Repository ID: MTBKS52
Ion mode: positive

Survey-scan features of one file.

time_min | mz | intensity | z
17.21 | 541.549 | 1.8e1 | -
17.22 | 633.607 | 5.2e1 | -
17.22 | 574.530 | 5.2e1 | -
17.22 | 399.317 | 4.9e1 | -
17.22 | 553.542 | 4.5e1 | -
17.22 | 531.385 | 3.9e1 | -
17.22 | 215.124 | 3.6e1 | -
17.22 | 734.776 | 3.0e1 | -
17.22 | 527.536 | 2.3e1 | -
17.22 | 365.887 | 1.9e1 | -
17.22 | 599.642 | 1.2e1 | -
17.23 | 623.621 | 5.8e1 | -
17.23 | 577.545 | 5.2e1 | -
17.23 | 623.432 | 3.8e1 | -
17.23 | 715.699 | 2.9e1 | -
17.23 | 559.378 | 1.6e1 | -
17.23 | 600.539 | 4.6e1 | -
17.23 | 569.583 | 4.1e1 | -
17.23 | 551.535 | 3.4e1 | -
17.23 | 643.582 | 3.4e1 | -
17.23 | 671.627 | 3.0e1 | -
17.23 | 525.523 | 2.7e1 | -
17.23 | 711.690 | 2.2e1 | -
17.23 | 170.099 | 1.4e1 | -
17.24 | 524.507 | 4.4e1 | -
17.24 | 575.535 | 4.4e1 | -
17.24 | 597.604 | 4.1e1 | -
17.24 | 670.630 | 3.9e1 | -
17.24 | 566.892 | 3.7e1 | -
17.24 | 599.533 | 3.5e1 | -
17.24 | 506.464 | 3.4e1 | -
17.24 | 542.556 | 3.4e1 | -
17.24 | 518.465 | 2.2e1 | -
17.24 | 663.479 | 2.1e1 | -
17.24 | 497.478 | 2.0e1 | -
17.24 | 124.086 | 1.6e1 | -
17.25 | 443.328 | 5.9e1 | -
17.25 | 560.517 | 4.9e1 | -
17.25 | 656.605 | 4.8e1 | -
17.25 | 717.693 | 3.5e1 | -
17.25 | 625.664 | 2.4e1 | -
17.25 | 471.333 | 1.9e1 | -
17.26 | 534.498 | 4.8e1 | -
17.26 | 522.497 | 4.6e1 | -
17.26 | 686.659 | 3.8e1 | -
17.26 | 627.563 | 3.5e1 | -
17.26 | 490.425 | 1.9e1 | -
17.26 | 766.740 | 1.8e1 | -
17.26 | 870.798 | 1.2e1 | -
17.27 | 661.643 | 4.7e1 | -
17.27 | 469.926 | 4.6e1 | -
17.27 | 675.664 | 3.2e1 | -
17.27 | 685.641 | 2.4e1 | -
17.28 | 609.609 | 5.8e1 | -
17.28 | 338.338 | 5.3e1 | -
17.28 | 686.645 | 5.1e1 | -
17.28 | 577.535 | 4.8e1 | -
17.28 | 659.620 | 3.6e1 | -
17.28 | 541.549 | 3.3e1 | -
17.28 | 523.490 | 2.6e1 | -
17.28 | 514.537 | 2.3e1 | -
17.28 | 713.678 | 2.1e1 | -
17.28 | 521.471 | 2.1e1 | -
17.28 | 399.308 | 4.9e1 | -
17.28 | 670.620 | 4.4e1 | -
17.28 | 700.656 | 4.1e1 | -
17.28 | 730.715 | 3.1e1 | -
17.28 | 722.760 | 2.3e1 | -
17.28 | 645.503 | 1.8e1 | -
17.28 | 393.295 | 1.6e1 | -
17.28 | 507.473 | 1.4e1 | -
17.29 | 413.265 | 5.0e1 | -
17.29 | 615.550 | 4.8e1 | -
17.29 | 663.655 | 4.4e1 | -
17.29 | 401.936 | 3.9e1 | -
17.29 | 586.534 | 3.8e1 | -
17.29 | 655.584 | 2.8e1 | -
17.29 | 667.685 | 2.6e1 | -
17.30 | 538.532 | 6.0e1 | -
17.30 | 702.684 | 5.0e1 | -
17.30 | 647.616 | 4.6e1 | -
17.30 | 498.497 | 3.4e1 | -
17.30 | 653.678 | 3.0e1 | -
17.30 | 571.482 | 2.9e1 | -
17.30 | 326.872 | 2.4e1 | -
17.30 | 102.092 | 2.2e1 | -
17.30 | 752.666 | 1.5e1 | -
17.30 | 149.930 | 1.3e1 | -
17.31 | 666.690 | 6.0e1 | -
17.31 | 688.669 | 5.2e1 | -
17.31 | 362.922 | 4.7e1 | -
17.31 | 617.582 | 4.6e1 | -
17.31 | 563.523 | 4.5e1 | -
17.31 | 691.671 | 3.8e1 | -
17.31 | 802.797 | 2.1e1 | -
17.31 | 480.448 | 2.0e1 | -
17.32 | 616.576 | 5.3e1 | -
17.32 | 629.569 | 4.6e1 | -
17.32 | 487.359 | 4.1e1 | -
17.32 | 547.487 | 3.2e1 | -
